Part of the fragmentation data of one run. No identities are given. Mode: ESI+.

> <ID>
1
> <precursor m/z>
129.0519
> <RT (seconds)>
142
85.027:126
111.042:152
129.053:1000

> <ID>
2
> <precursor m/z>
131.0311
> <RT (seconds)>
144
113.057:156
131.030:1000

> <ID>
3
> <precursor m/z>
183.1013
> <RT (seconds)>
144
119.085:687
127.075:518
133.081:843
160.972:1000
165.089:422
165.125:470
167.071:482
170.065:542

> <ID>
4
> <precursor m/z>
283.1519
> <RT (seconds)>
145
133.068:78
189.091:90
241.254:87
243.235:97
255.165:93
265.134:87
266.148:109
267.185:81
281.203:75
283.150:1000

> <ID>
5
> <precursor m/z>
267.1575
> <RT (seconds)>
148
95.050:111
159.079:188
168.994:88
187.073:149
219.094:99
231.088:81
231.109:126
249.113:1000
250.123:185
267.155:995

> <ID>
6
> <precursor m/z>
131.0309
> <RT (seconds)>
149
80.022:232
102.087:73
131.032:1000

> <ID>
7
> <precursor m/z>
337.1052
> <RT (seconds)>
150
157.121:76
167.068:62
223.135:92
241.162:67
257.163:67
278.144:51
293.209:57
335.112:62
335.273:58
337.103:1000

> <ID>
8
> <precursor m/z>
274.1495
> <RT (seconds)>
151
91.037:1000
95.049:328
100.070:352
157.021:296
166.101:277
233.077:526
238.225:300
239.160:439
241.139:348
251.990:285

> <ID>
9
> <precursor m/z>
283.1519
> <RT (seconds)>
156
101.059:144
121.063:127
167.176:106
207.101:105
223.060:134
226.113:110
247.138:185
265.143:117
267.182:112
283.148:1000

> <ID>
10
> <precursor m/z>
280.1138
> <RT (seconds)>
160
81.037:234
99.041:175
101.058:224
107.086:140
173.041:1000
173.093:175
194.124:181
211.076:186
228.134:199
245.110:170

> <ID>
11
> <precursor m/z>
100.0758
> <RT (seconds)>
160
100.076:1000
100.112:240

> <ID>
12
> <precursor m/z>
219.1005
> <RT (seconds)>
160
103.078:71
140.999:68
157.069:71
174.083:107
175.099:104
188.081:85
189.093:312
190.090:168
203.125:94
219.103:1000

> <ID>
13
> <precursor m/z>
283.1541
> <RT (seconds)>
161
90.066:1000
97.102:626
145.103:730
149.004:791
159.114:626
163.068:574
183.108:756
245.161:661
265.199:539
267.165:713

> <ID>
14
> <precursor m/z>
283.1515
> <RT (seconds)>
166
165.088:244
182.998:212
199.061:198
207.089:206
225.118:375
247.137:328
251.123:436
265.137:238
281.210:218
283.150:1000

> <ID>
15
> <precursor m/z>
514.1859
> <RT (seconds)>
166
127.041:119
137.059:229
138.065:113
167.069:230
168.072:121
181.049:1000
299.085:141
343.102:275
356.065:149
429.226:134

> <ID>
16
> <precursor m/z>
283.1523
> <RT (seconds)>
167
99.045:188
151.105:185
156.111:197
165.090:315
173.134:179
207.096:282
243.230:300
251.114:241
266.071:200
283.150:1000

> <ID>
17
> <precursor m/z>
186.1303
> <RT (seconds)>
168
95.094:283
124.084:176
127.091:136
153.055:156
163.111:1000
164.115:188
167.075:156
167.106:142
181.120:214
186.128:179

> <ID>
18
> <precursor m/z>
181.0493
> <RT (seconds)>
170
85.024:54
171.060:74
181.052:1000

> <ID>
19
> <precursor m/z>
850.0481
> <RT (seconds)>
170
256.967:68
387.199:66
440.987:63
543.961:101
589.049:78
675.982:288
807.914:66
808.000:1000
808.991:219
850.045:391

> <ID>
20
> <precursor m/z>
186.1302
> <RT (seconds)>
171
110.038:261
111.081:321
121.100:301
127.098:265
139.033:237
149.103:253
163.112:1000
169.116:233
181.126:233
186.131:333

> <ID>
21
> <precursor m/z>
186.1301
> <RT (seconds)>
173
97.104:145
121.103:159
132.983:188
145.096:106
163.115:1000
167.140:48
181.955:255

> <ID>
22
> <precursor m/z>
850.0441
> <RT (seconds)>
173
230.939:123
289.950:126
307.103:98
431.953:101
546.058:106
563.969:146
628.993:98
807.999:1000
809.006:119
850.047:341

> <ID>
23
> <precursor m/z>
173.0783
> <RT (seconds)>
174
139.712:123
173.081:1000

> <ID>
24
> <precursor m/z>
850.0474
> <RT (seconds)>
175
256.970:56
344.141:56
359.960:50
583.983:55
592.041:67
655.980:91
675.992:116
808.004:1000
808.997:105
850.053:306

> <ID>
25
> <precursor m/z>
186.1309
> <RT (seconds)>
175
109.024:134
111.046:143
113.059:207
125.063:177
163.112:1000
164.112:115
168.153:188
171.060:182
181.119:233
186.130:608

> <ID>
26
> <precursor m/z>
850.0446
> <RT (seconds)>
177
167.073:101
267.161:127
563.957:138
656.990:104
675.980:243
676.029:110
808.001:1000
809.011:175
810.019:125
850.046:746

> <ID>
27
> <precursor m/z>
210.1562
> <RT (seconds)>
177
93.065:778
99.046:707
123.078:889
127.077:697
131.091:1000
152.105:697
175.097:849
191.142:899
193.083:758
210.158:677

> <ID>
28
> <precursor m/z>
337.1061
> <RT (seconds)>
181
97.061:76
123.117:58
230.163:61
279.151:54
293.164:72
294.245:65
306.957:56
317.166:59
329.690:56
337.104:1000

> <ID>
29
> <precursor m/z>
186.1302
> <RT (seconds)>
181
75.020:160
85.066:86
99.063:189
101.045:138
121.071:95
151.108:86
163.115:1000
167.102:124
181.127:222
186.130:522

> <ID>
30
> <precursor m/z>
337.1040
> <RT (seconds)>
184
97.023:94
166.117:108
181.088:93
184.083:100
191.139:117
223.167:117
235.104:99
275.078:108
335.142:105
337.101:1000

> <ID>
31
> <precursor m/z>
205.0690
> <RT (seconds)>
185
81.034:109
99.003:571
99.050:111
100.011:92
115.073:116
173.059:178
174.054:98
175.023:668
189.112:1000
205.071:767

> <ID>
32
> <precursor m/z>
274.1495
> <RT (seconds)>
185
91.038:1000
101.056:169
163.145:152
193.200:189
217.151:189
221.157:248
233.006:146
240.141:210
251.083:219
255.226:274

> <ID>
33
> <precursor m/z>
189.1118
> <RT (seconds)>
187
95.087:85
99.008:148
115.076:83
125.094:52
153.092:101
155.096:52
159.101:55
165.988:71
173.113:102
189.114:1000

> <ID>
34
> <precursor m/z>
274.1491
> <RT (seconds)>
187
91.039:1000
127.078:142
145.047:112
159.097:108
213.053:137
229.991:105
253.056:102
255.191:178
255.274:186
270.051:107

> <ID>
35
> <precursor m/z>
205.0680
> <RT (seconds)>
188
81.031:106
99.004:1000
115.072:81
117.085:72
146.071:117
173.058:84
175.020:268
180.013:77
189.108:72
205.071:558

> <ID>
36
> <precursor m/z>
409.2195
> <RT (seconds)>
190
97.066:201
131.047:138
192.076:141
294.012:209
315.130:148
345.177:170
357.164:141
393.196:335
407.203:328
409.225:1000

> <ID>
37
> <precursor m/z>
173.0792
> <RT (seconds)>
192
121.104:223
151.933:213
156.107:89
173.078:1000

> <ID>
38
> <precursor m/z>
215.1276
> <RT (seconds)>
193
95.046:183
95.083:171
125.097:126
129.060:106
179.123:35
181.089:208
213.085:50
215.125:1000

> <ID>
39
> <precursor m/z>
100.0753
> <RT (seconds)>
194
98.984:149
99.045:131
100.076:1000

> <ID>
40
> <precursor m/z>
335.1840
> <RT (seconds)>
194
83.085:949
145.086:1000
150.062:667
197.132:987
203.016:897
235.078:821
262.184:705
281.191:641
281.207:897
333.159:705

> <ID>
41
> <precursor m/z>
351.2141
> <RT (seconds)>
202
127.077:34
147.077:32
183.100:33
220.997:27
227.198:27
251.135:27
317.159:44
331.197:33
349.170:29
351.212:1000

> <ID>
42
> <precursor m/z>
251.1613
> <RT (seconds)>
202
109.032:180
117.088:137
132.088:131
149.053:110
189.113:102
192.072:131
207.213:95
211.100:127
233.116:131
251.161:1000

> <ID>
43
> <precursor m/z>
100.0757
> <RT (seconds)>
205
79.016:270
100.076:1000

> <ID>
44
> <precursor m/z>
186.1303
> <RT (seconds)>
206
83.082:71
91.057:60
99.064:51
129.089:62
145.104:239
163.115:1000
181.124:269
182.128:68
183.128:54
186.130:970

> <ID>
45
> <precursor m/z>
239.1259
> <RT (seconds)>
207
99.045:1000
107.084:620
165.089:937
169.996:608
179.030:532
179.147:798
221.122:684

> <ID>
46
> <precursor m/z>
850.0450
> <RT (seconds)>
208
132.104:74
300.908:65
447.262:69
451.946:74
481.230:69
543.953:72
675.979:158
808.002:1000
809.002:204
850.043:366

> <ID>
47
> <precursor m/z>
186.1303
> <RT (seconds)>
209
112.984:57
121.070:50
127.092:229
145.106:91
157.052:47
163.113:1000
170.092:48
181.125:165
182.136:90
186.130:825

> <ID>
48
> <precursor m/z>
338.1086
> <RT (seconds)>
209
107.045:594
111.042:1000
138.055:684
189.134:664
200.035:872
217.044:881
247.111:604
249.244:535
308.263:664
320.153:842

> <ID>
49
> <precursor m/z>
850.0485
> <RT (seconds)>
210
99.043:89
287.091:98
415.172:93
451.947:116
563.967:82
655.963:127
675.987:177
808.006:1000
809.013:279
850.047:565

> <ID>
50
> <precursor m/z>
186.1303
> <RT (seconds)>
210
81.014:44
99.064:41
127.096:60
128.098:43
145.107:92
153.093:53
163.114:1000
164.119:123
181.126:240
186.132:838

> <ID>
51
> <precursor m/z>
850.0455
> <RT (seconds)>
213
250.915:68
319.938:71
320.914:124
357.147:71
523.965:92
563.972:107
675.979:71
807.999:1000
808.997:173
850.049:442

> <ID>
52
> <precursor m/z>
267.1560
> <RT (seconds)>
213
105.070:82
151.147:119
163.115:77
173.138:74
175.078:74
195.124:70
203.138:114
233.157:101
249.147:162
267.159:1000

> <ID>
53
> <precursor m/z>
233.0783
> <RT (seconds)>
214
135.080:195
146.974:53
155.014:261
156.106:208
188.965:264
197.119:179
215.090:201
215.137:120
216.139:308
233.081:1000

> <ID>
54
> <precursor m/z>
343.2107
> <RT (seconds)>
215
109.063:329
152.118:316
163.074:531
181.053:1000
271.114:307
288.255:294
290.184:360
291.167:320
309.212:312
326.013:395

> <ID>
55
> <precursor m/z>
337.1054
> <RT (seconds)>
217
141.087:75
167.072:76
171.074:79
175.059:95
221.085:79
273.221:113
319.145:82
320.263:84
335.191:103
337.104:1000

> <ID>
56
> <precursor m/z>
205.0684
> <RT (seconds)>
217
81.028:141
99.005:1000
145.065:73
163.074:51
169.133:78
173.061:222
174.059:73
175.021:449
176.027:59
205.070:422

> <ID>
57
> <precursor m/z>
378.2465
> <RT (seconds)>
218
101.059:165
111.045:138
120.085:130
137.100:152
199.157:188
314.088:127
324.229:125
342.200:134
343.210:1000
345.180:127

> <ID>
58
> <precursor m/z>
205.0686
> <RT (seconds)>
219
99.005:1000
114.969:59
121.100:45
124.086:52
145.066:90
173.058:331
175.023:206
176.028:76
190.055:69
205.071:553

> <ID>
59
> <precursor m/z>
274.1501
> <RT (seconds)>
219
91.038:1000
92.040:223
125.099:233
147.120:250
160.941:196
166.112:291
210.979:203
211.002:206
257.132:162
261.021:209

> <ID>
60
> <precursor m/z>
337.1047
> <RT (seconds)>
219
89.059:60
157.100:67
173.059:74
221.106:66
235.202:60
255.190:54
265.187:55
317.178:53
335.174:117
337.104:1000

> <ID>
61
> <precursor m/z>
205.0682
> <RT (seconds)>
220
81.030:245
99.005:1000
105.035:114
121.067:126
141.088:113
173.062:142
175.022:338
176.026:101
186.154:90
205.068:842

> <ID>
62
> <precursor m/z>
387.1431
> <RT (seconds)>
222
205.066:524
261.045:578
283.108:626
319.097:810
337.109:687
351.116:1000
351.210:619
368.276:544
369.120:578
369.144:891

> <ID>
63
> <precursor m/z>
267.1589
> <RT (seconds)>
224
81.069:560
95.084:1000
128.120:578
161.099:500
170.077:655
175.143:509
195.013:655
196.988:483
221.045:500
249.180:828

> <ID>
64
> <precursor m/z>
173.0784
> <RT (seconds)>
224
75.044:181
94.073:130
95.087:147
113.095:190
117.085:156
133.019:105
136.082:382
155.106:187
173.080:1000

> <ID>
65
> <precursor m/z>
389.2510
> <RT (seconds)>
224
97.106:152
149.032:189
214.129:173
233.061:148
328.003:146
337.112:187
352.131:146
369.140:179
387.227:191
389.250:1000

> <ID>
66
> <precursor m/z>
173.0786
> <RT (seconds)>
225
99.004:158
120.084:99
127.080:95
131.066:149
155.110:351
155.135:43
157.086:146
173.076:1000

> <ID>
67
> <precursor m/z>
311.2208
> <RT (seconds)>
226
99.043:228
155.104:403
175.151:334
189.131:344
207.133:267
211.071:211
211.169:1000
277.221:225
293.210:839
311.225:818

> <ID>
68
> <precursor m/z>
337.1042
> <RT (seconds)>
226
95.010:68
95.047:48
205.090:50
238.145:68
253.055:80
276.200:52
310.173:54
335.183:117
335.217:51
337.108:1000

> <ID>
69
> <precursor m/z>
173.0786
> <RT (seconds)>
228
139.076:149
149.946:39
150.013:115
155.022:158
155.103:172
166.946:156
173.080:1000

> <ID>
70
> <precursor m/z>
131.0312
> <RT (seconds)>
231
91.031:236
99.001:55
112.992:156
113.064:276
114.059:74
131.031:1000

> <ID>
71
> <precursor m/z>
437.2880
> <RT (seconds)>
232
119.085:100
191.074:117
208.183:105
285.082:102
307.056:96
387.180:100
435.194:130
435.228:292
435.275:340
437.286:1000

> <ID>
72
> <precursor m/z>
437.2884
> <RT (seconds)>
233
137.062:94
163.071:107
185.123:117
251.166:106
257.147:93
264.079:115
402.265:102
435.241:230
435.279:179
437.290:1000

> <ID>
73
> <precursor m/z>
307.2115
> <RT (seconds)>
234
109.067:208
153.010:269
171.013:242
189.163:214
207.893:181
213.164:181
239.113:344
269.172:166
289.179:184
307.210:1000

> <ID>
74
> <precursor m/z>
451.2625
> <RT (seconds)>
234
161.095:284
207.070:375
212.076:289
217.144:405
291.153:358
292.121:319
308.228:353
309.204:340
333.207:289
449.248:1000

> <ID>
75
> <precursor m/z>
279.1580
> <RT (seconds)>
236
85.029:161
99.002:249
107.067:112
113.055:102
135.118:118
149.019:156
173.042:1000
193.087:129
225.145:102
279.161:225

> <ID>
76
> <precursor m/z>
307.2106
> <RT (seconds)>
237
110.060:222
123.087:280
151.083:257
186.869:331
187.021:222
239.115:216
271.192:233
277.180:231
291.192:231
307.211:1000

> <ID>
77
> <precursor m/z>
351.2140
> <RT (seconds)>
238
97.036:99
119.085:71
134.093:82
172.011:71
181.081:68
184.127:69
189.127:68
315.202:73
349.197:188
351.211:1000

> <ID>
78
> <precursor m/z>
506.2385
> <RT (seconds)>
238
120.989:327
123.080:278
137.058:308
167.103:270
190.103:281
223.098:323
309.148:1000
310.151:323
387.160:285
447.241:392

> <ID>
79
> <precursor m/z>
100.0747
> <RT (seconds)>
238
100.074:1000

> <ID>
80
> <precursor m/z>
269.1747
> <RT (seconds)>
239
99.042:625
105.072:723
159.115:679
169.124:947
177.123:1000
209.185:670
215.074:741
229.219:652
233.190:974
267.073:625

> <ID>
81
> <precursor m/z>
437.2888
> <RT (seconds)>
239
181.052:118
203.107:97
225.168:98
255.235:89
276.109:101
295.187:102
349.246:114
435.241:102
435.276:334
437.285:1000

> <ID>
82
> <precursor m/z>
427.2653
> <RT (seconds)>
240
109.062:154
125.098:195
151.075:75
189.117:75
218.129:93
375.279:75
392.214:100
413.262:89
425.247:95
427.266:1000

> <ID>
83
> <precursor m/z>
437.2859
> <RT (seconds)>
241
95.087:129
143.107:113
281.149:168
311.099:121
337.174:129
374.191:117
377.219:139
435.228:240
435.274:626
437.289:1000

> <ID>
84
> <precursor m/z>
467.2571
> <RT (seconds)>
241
168.083:181
195.142:221
199.122:177
251.127:807
277.134:174
465.154:315
465.219:351
465.238:367
465.282:595
467.260:1000

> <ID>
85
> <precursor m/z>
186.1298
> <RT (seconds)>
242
139.008:89
141.047:114
145.106:102
146.102:102
153.051:89
163.114:1000
167.145:100
181.131:108
181.954:108
186.128:572

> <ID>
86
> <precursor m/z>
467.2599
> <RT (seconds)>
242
129.091:256
162.072:256
222.122:289
237.147:216
251.122:787
275.160:243
293.134:289
430.298:226
465.263:259
467.263:1000

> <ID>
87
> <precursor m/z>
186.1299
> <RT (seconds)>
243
97.068:166
109.100:93
112.992:93
143.107:83
145.105:336
163.113:761
167.140:137
181.125:348
182.131:91
186.130:1000

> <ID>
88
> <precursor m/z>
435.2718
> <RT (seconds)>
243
120.091:140
132.078:124
210.086:126
214.121:106
231.133:174
245.138:339
303.202:107
401.216:280
433.257:249
435.270:1000

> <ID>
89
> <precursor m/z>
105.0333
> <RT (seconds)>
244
86.062:124
105.033:1000

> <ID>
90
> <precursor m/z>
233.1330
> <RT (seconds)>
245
91.053:126
155.090:158
161.097:70
179.084:131
191.087:70
203.081:62
217.100:132
218.107:324
229.079:82
233.129:1000

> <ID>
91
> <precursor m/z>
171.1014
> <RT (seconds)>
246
131.104:261
131.928:376
148.019:418
148.969:321
153.092:345
171.099:1000

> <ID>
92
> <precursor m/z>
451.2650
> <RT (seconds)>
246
115.076:128
188.044:141
227.131:183
251.124:129
275.154:136
293.130:133
335.186:133
336.193:247
449.247:708
451.267:1000

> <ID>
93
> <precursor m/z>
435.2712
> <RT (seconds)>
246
108.088:102
173.038:88
180.108:91
307.186:102
401.209:213
402.208:122
415.297:100
433.229:150
433.259:123
435.270:1000

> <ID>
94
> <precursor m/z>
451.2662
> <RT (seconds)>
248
227.132:271
227.183:163
233.115:224
234.073:138
247.140:153
251.124:225
309.169:420
421.263:144
449.244:261
451.267:1000

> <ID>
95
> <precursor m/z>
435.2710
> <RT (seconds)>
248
81.070:91
111.079:82
158.154:92
209.082:144
231.119:104
261.111:97
401.213:127
433.204:83
433.255:229
435.272:1000

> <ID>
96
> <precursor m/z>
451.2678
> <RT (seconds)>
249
75.009:111
99.046:182
251.118:130
251.208:135
291.152:135
309.171:141
433.260:166
449.248:133
449.308:115
451.263:1000

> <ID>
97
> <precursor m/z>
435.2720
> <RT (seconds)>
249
130.096:138
147.046:140
225.076:129
299.151:133
345.159:123
346.257:133
357.747:155
417.254:189
433.262:234
435.273:1000

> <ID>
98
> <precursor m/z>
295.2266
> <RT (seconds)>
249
93.068:112
99.078:172
151.111:111
179.141:237
189.113:390
193.122:129
259.202:146
277.216:1000
278.217:272
295.230:851

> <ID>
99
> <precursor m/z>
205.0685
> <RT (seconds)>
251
99.004:1000
109.099:97
118.094:183
146.083:60
169.087:103
175.017:405
197.022:83
205.072:442

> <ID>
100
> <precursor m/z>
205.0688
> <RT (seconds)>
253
81.028:98
87.079:74
97.066:94
99.004:1000
99.066:56
117.014:109
170.088:91
175.020:449
187.101:74
205.066:461

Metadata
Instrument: maXis
Run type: blank
Dataset: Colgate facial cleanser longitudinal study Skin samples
